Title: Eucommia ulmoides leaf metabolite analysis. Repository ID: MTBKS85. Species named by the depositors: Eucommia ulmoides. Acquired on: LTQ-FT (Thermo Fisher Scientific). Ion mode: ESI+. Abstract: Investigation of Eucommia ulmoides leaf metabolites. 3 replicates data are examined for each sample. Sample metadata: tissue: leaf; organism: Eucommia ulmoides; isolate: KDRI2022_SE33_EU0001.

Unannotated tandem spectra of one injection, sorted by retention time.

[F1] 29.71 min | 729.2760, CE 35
0-10% | 712.6129 701.3370 537.2893
10-100% | 711.2167 699.3116 685.3312 683.3306 658.8914 641.2504 631.0344 571.3965 567.1512 549.2082 376.3243

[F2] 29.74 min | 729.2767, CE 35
10-100% | 711.2217 706.7255 699.3483 685.3186 683.1830 667.3386 660.1367 631.4205 567.2282 563.9317 549.1799 537.3220 342.2846 307.1981

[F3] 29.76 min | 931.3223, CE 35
0-10% | 901.2934 691.3649 690.1860 645.2796 589.1578 572.2430 559.2637 535.2347
10-100% | 769.2382 753.2234 751.2487 721.2391 591.2440 563.2614

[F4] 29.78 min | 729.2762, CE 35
10-100% | 714.2817 711.2966 710.3172 701.3851 699.3284 697.4241 685.4630 589.1642 567.3320 548.8967 547.8862 530.3960 369.1151 352.1912

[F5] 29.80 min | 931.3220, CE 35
0-10% | 901.2245 770.3004 690.2903 645.2468 589.1992 572.2833 559.2120
10-100% | 769.2582 753.2992 752.6491 751.2565 721.2415 591.2346 563.2411

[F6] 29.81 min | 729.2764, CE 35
10-100% | 711.2737 710.5100 702.3112 699.3912 693.2868 685.3151 671.2154 642.5981 631.2941 614.1281 589.5292 567.2999 481.0818 339.1075

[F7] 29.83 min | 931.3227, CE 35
0-10% | 901.2319 871.3389 752.3431 690.1738 645.2748 607.2911 572.2407 559.2078
10-100% | 769.2394 753.2470 751.2191 721.2175 591.2139 563.1848

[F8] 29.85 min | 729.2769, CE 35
10-100% | 711.4474 710.8029 705.2786 701.2217 699.1113 681.0883 672.0585 614.3981 589.1640 567.3219 549.3657 529.7761 517.0895 444.3187

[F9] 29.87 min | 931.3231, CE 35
0-10% | 901.2654 770.2133 690.1083 645.1935 607.1826 572.2332 559.1931 535.2832
10-100% | 769.2296 753.2377 751.2607 721.2170 591.2134 563.2114

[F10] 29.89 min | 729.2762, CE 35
10-100% | 711.4009 701.4526 699.3067 685.3721 681.1441 655.1608 642.3293 631.1093 614.5463 589.0562 584.5627 572.2565 567.2230 549.0476

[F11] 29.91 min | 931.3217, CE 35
0-10% | 901.2726 770.3367 690.3492 645.3039 607.2117 572.2094 559.1705 535.2667
10-100% | 769.2549 753.2566 751.2789 721.1948 591.2531 563.2747

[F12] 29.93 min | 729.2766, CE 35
10-100% | 711.4575 701.3830 699.1916 685.3477 683.2770 637.2151 609.3843 589.2692 572.2877 567.2715 549.0641 463.3088 444.1700 338.9929

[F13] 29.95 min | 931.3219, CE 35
0-10% | 901.2944 770.3717 690.1595 645.2225 607.2442 585.3093 572.2634 505.3041
10-100% | 769.2548 753.2184 751.2165 721.1618 591.1907 563.2731

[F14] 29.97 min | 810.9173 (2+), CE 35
0-10% | 1221.6257 1165.5613 1066.4507 1065.4519 994.4816 793.2240 737.4203 728.0515
10-100% | 1164.5469 788.1290 736.5977 722.5999 680.1011 666.0866

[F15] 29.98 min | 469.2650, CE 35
0-10% | 335.3147 203.1236
10-100% | 451.1879 441.2916 396.3350 359.0541 322.9489 309.0697 306.9724 301.0482 289.1613 255.2088 160.9014 143.0934

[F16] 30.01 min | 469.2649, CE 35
10-100% | 451.0076 433.1656 425.2947 396.2882 359.1364 323.1205 308.9990 307.1461 301.0520 289.1367 272.9785 254.8590 160.8336 143.1331

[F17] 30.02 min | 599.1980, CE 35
0-10% | 515.0554 485.1974 479.0695 437.0956 431.2033
10-100% | 580.9938 563.0731 545.0926 527.0958 461.0869

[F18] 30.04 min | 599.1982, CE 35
0-10% | 515.0222 485.1479 479.0912 431.1533
10-100% | 581.0881 563.1859 545.1270 527.0720 461.0742

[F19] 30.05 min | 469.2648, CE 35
10-100% | 460.0308 451.1449 441.3544 427.3505 425.1236 409.1537 359.0739 323.0380 309.0193 307.0630 301.1237 289.1855 160.8150 143.1277

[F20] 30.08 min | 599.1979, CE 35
0-10% | 515.1054 485.1586 478.9551 431.1256 419.1133
10-100% | 581.0453 563.0876 545.0583 527.1637 461.1335

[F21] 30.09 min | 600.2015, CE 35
0-10% | 575.5507 556.1384 551.2905 516.0222 498.0685 485.9925 480.2707 461.1952 419.8269
10-100% | 582.1443 564.2053 546.1638 528.0041 462.1444

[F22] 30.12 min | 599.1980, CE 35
0-10% | 580.4955 515.0708 485.1735 431.2014 419.1550
10-100% | 581.1189 563.0814 545.1563 527.1487 478.9278 461.0897

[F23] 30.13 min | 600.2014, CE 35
0-10% | 582.9230 572.6489 529.9310 520.9139 498.3187 479.8539 421.8527
10-100% | 590.8105 582.1164 564.1121 556.1270 546.0908 528.1426 461.5347

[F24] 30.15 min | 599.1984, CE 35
0-10% | 515.0613 485.1259 478.9990 431.0797 419.2108
10-100% | 581.0523 563.0818 545.0850 527.1877 461.1764

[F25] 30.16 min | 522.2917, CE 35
0-10% | 504.4790 459.3889 452.4224 421.2587
10-100% | 507.3353 505.6660 493.8640 478.3015 451.7186 442.9584 440.7767 360.3129 359.3495 205.0820

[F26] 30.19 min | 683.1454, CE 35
0-10% | 533.1446 435.2335 345.1110
10-100% | 551.0180 303.0919

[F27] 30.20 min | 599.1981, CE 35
0-10% | 519.4157 485.2289 443.0717 419.1030 305.2484
10-100% | 581.1420 563.1920 555.3748 545.0258 539.0370 527.1097 478.8557 461.2045 437.2631

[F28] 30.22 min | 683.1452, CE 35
0-10% | 533.1553 435.1545 345.1613
10-100% | 550.9573 303.0751

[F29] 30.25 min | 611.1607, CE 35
0-10% | 578.2756 449.2213 448.4124 398.2725 397.2601
10-100% | 464.9769 303.0609

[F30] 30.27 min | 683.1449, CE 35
0-10% | 533.1650 435.1631 345.1321
10-100% | 550.9243 303.0942

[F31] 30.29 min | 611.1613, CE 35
0-10% | 449.2091 448.3847 398.2676
10-100% | 465.0200 303.1068

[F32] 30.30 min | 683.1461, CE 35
0-10% | 533.1103 435.1554 345.1795
10-100% | 550.9545 303.0869

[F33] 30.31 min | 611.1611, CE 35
0-10% | 449.2058 448.3935 398.2755 397.3583
10-100% | 464.9946 303.0756

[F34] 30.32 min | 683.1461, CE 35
0-10% | 533.1749 435.1865 345.0700
10-100% | 550.9553 303.1024

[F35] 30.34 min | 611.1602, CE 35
0-10% | 449.2354 448.4402 398.2563 397.2194
10-100% | 464.9902 303.1048

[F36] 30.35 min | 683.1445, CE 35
0-10% | 533.1487 435.0891 345.0654
10-100% | 550.9471 303.1054

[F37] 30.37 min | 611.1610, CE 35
0-10% | 578.2394 449.1746 448.2343 399.2379 398.2168 397.2544
10-100% | 464.9968 303.0812

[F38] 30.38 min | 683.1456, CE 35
0-10% | 533.1769 435.1621 345.0934
10-100% | 550.9443 303.0714

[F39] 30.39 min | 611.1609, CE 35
0-10% | 578.2941 449.2308 448.3110 398.2681 397.2373
10-100% | 465.0052 303.1006

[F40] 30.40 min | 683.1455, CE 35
0-10% | 533.1343 435.1879 345.1454
10-100% | 550.9711 303.0824

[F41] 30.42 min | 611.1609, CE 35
0-10% | 578.3215 450.2380 399.3266 397.1936 195.0518
10-100% | 465.0281 449.2414 448.3710 398.2401 303.1060

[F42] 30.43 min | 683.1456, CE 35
0-10% | 533.1249 435.1865 345.0733
10-100% | 550.9354 303.0960

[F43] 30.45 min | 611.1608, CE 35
0-10% | 450.2184 437.2123 436.1997 399.3546 369.2068 366.2351 195.0703
10-100% | 578.2705 465.0566 449.2236 448.2320 398.2816 397.2539 303.0793

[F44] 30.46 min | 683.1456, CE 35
0-10% | 665.1042 647.0500 533.1498 459.2272 435.2059 345.0340
10-100% | 550.9405 303.1746

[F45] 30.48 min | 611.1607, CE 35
0-10% | 437.2292 436.2890 369.2093 366.3304
10-100% | 578.2859 465.0809 450.1998 449.2158 448.2067 399.2382 398.2404 397.2167 303.1015 195.0906

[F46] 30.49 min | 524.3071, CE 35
0-10% | 393.3207 334.1413 305.1882 297.2595
10-100% | 506.2899 480.2969 465.2070 464.1143 452.1754 437.1264 392.1707 350.1617 349.1534 348.2291

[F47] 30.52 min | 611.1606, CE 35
0-10% | 579.2639 436.2924
10-100% | 578.2699 450.2160 449.2299 448.2098 437.2136 399.2836 398.2789 397.2283 369.2166 366.2599 303.0967 195.0761

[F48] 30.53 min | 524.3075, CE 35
0-10% | 515.0154 452.2028 420.2051 277.0052
10-100% | 506.2039 480.3415 464.2681 437.2244 393.3098 392.1915 350.2504 349.1840 348.1889 264.2333

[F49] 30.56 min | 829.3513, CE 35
0-10% | 811.2498 793.1768 779.2423 761.2719 737.2981 635.2865
10-100% | 797.2217 672.2614 640.1913 614.2667

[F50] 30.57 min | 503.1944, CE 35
0-10% | 485.1465 341.2296 311.2149 291.1868 232.2117 161.1529 146.0353
10-100% | 405.1798 388.1440 323.1442 260.1388

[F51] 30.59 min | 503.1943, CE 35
0-10% | 485.0969 341.0683 291.2007 232.2336 175.1781 161.1566 146.1473
10-100% | 405.1660 388.2213 323.1750 311.2487 260.1589

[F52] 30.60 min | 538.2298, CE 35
0-10% | 520.2274 495.3076 494.3331 470.0936 329.2045 290.8976 279.2083 205.0656
10-100% | 502.9789 358.9634 341.1293 323.2592 311.1378 161.0050

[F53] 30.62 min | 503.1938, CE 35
0-10% | 485.1602 341.0426 291.1888 232.2473 217.1812 209.2045 175.1681 161.0392 146.1364
10-100% | 405.1718 388.1638 323.1499 311.2286 260.1279

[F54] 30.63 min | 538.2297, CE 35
10-100% | 520.2017 510.2523 502.9409 451.0708 448.3750 437.9798 418.3428 406.2969 405.3030 392.4233 376.2389 340.9816 323.1609 310.9921

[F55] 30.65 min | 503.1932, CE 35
0-10% | 485.1950 371.0441 291.2046 232.2713 209.1516 175.1381 161.1563 146.0353
10-100% | 405.1519 388.1307 341.1151 323.1200 311.1959 260.1134

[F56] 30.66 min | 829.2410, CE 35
0-10% | 811.2384 793.1721 779.2142 761.3428 737.3298 667.2196 658.1841 635.2016 553.4417
10-100% | 797.2397 672.2505 640.2001 614.2596

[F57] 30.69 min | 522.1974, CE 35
0-10% | 504.0756 476.5323 436.0603 402.0293 362.1758 346.1971 335.0416 320.8777 275.3134 166.0132
10-100% | 494.1066 478.3426 464.0949 360.0617

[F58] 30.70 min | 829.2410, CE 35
0-10% | 811.2260 793.1693 779.1562 761.3082 747.3532 737.3271 667.1783 657.9644 553.3464
10-100% | 797.2417 672.2062 640.1840 635.2420 614.2369

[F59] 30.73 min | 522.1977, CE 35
0-10% | 508.3885 505.4532 499.5640 464.1360 452.2893 449.4021 400.3966 294.8192 273.2612
10-100% | 504.2550 478.2484 360.1413 342.1299 166.1071

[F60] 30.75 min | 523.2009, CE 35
0-10% | 479.2260 478.4721 441.1527 349.1701 348.0768 335.0369 296.1535 167.0768
10-100% | 505.1479 361.0654 360.0793 343.1444 342.2623 166.1142

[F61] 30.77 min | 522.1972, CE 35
0-10% | 499.7427 494.3238 464.2510 463.2362 452.1524 324.2159 279.2280 177.0440 166.0721
10-100% | 504.2698 478.1650 360.1022 342.2070

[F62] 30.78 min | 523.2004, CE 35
0-10% | 479.3812 465.2446 441.1939 391.2549 335.1310 325.0874 296.3403
10-100% | 505.1467 361.1473 360.0867 343.1381 342.1013 167.1699 166.1816

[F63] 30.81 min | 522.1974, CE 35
0-10% | 512.5819 505.1899 476.3267 464.3055 332.9528 324.7911 324.1351 261.3147 195.1380
10-100% | 504.1240 478.3119 360.1461 342.1699 166.1429

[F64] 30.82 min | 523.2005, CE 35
10-100% | 505.2265 479.2417 465.2079 441.2081 437.2532 361.1359 359.9369 349.3555 348.3107 343.1348 342.3152 335.1683 333.1066 296.0034

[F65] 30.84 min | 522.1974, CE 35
0-10% | 504.1568 478.3913 324.1475
10-100% | 360.0704 342.2042 166.1481

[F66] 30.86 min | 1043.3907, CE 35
0-10% | 1025.3168 1013.2892 902.9730 886.1455 882.7446 882.1028 863.6213 859.1842 817.4270 795.0588 685.2456 453.2861 416.4958
10-100% | 881.2550

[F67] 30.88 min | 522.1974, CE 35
0-10% | 504.0524 478.2374 296.1750 177.0907
10-100% | 360.1434 342.2359 166.0951

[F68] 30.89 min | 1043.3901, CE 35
0-10% | 1015.5924 903.3773 882.4874 865.4434 847.3297 729.4950 695.5137 684.4586 655.3160 648.2209 471.2886
10-100% | 1025.2363 881.3009 846.2800

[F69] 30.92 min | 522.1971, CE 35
0-10% | 504.1601 478.3999
10-100% | 360.1519 342.0836 166.1357

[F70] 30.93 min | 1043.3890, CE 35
0-10% | 1025.2391 999.4666 995.4382 903.2083 859.2683 816.0826 759.0334 693.3510 633.1780 502.3773 441.0340
10-100% | 886.2577 881.2733 846.2544

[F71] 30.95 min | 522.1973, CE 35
0-10% | 503.9034 478.1979
10-100% | 360.1488 342.1269 166.1154

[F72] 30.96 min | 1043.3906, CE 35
0-10% | 682.9283 667.6445 665.2979 598.3689 503.0151 485.3202
10-100% | 1025.3947 1015.6897 903.2744 886.2012 882.4440 881.3640 726.3610 633.4434

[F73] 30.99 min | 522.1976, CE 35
0-10% | 504.1574 500.2885 494.3942 481.8561 479.0891 478.3749 432.1472 325.1921 324.2202
10-100% | 360.1100 342.1179

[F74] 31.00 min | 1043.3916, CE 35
0-10% | 1015.5643 1013.3633 784.3499 713.6183
10-100% | 1025.2465 1011.4672 999.2242 897.0248 886.4172 882.3718 881.2916 795.3485 522.2619 471.0354

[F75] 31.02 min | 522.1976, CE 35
0-10% | 507.8871 494.2215 489.9152 478.3889 477.5198 476.3250 449.9344 407.2795 365.3024 324.1580 296.2139
10-100% | 504.1780 360.1223 342.0684

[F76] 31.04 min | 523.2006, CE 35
0-10% | 506.5002 464.2126 433.5284
10-100% | 504.9485 495.2911 479.2366 442.7048 361.1197 360.1151 349.3192 343.1469 342.1119 167.1755 166.1657

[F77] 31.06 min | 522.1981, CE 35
0-10% | 505.2829 503.8512 500.3730 473.8914 462.2047 459.3449 365.3375 343.2857 337.1458 278.8333
10-100% | 504.6100 360.1111 342.1973 165.9890

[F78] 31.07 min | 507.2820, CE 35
0-10% | 498.2522 489.1531 441.0533 375.0400 361.2524 356.1007 207.2378 177.0868
10-100% | 355.1162 273.1474

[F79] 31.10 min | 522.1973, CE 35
0-10% | 504.9298 504.1400 494.1591 479.1857 478.3589 466.3801 465.3505 441.1989 423.5069 420.1141 275.2779
10-100% | 359.9833 342.1638 166.1313

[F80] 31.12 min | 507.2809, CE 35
0-10% | 489.2213 441.2401 375.1302 356.1747 345.0549 301.1468 213.2092 207.2214 177.1785
10-100% | 498.3129 355.1443 273.1282

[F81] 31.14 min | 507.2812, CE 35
0-10% | 498.3261 489.1672 375.0505 356.1054 213.1468 207.1500 177.1946
10-100% | 355.0983 273.1216

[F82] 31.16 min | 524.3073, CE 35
10-100% | 514.9615 506.1256 480.1042 478.1036 464.1865 442.8024 437.1972 435.2950 393.3420 349.1551 348.1736 335.2003 334.2081 333.1259

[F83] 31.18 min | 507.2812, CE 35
0-10% | 498.8468 498.2324 489.1557 375.0329 273.2069 213.2293 207.1653
10-100% | 356.1846 355.1065

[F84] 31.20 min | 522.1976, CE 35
10-100% | 504.1362 497.7725 489.0818 478.2010 476.3024 451.8120 443.4210 441.8741 433.9457 431.9478 400.4312 360.2433 279.1312 198.0440

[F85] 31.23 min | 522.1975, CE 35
10-100% | 513.1146 504.0537 502.4012 486.2623 478.1927 465.8951 462.4484 451.9012 443.1758 440.1830 432.2580 430.8060 412.1295 359.9959

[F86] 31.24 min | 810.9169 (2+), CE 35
0-10% | 793.5550 727.6816
10-100% | 1221.5323 1165.5747 1164.5044 1065.4803 788.0828 736.9981 736.3585 722.6813 680.4981 679.8096 666.5340 665.9017

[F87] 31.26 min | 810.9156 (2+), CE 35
0-10% | 1222.5635 723.0750
10-100% | 1221.5531 1165.5872 1164.5332 1065.4500 793.5715 788.2347 737.0299 736.3456 722.4290 680.4550 679.8144 666.0805

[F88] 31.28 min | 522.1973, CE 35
10-100% | 512.9123 504.3892 494.1725 478.2097 469.6786 459.9008 456.4735 452.1079 446.2520 424.4746 386.2219 360.0629 347.3567 342.1040

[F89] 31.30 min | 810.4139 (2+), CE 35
0-10% | 1221.5387 1165.5802 1065.4552 793.5516 737.4459 727.7303 666.4944 665.8676
10-100% | 1164.4884 788.1158 736.5797 722.6176 680.5297 679.8558

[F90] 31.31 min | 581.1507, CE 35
10-100% | 563.2962 548.3264 499.3233 482.2908 449.2302 440.9999 433.1675 415.1689 369.1442 368.2448 367.2744 354.1904 296.2246 287.1548

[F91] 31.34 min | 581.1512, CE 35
10-100% | 563.4603 562.7092 548.3359 535.2795 499.1924 482.1929 449.1404 433.2758 419.2484 415.1243 368.3170 367.2488 303.2869 287.0053
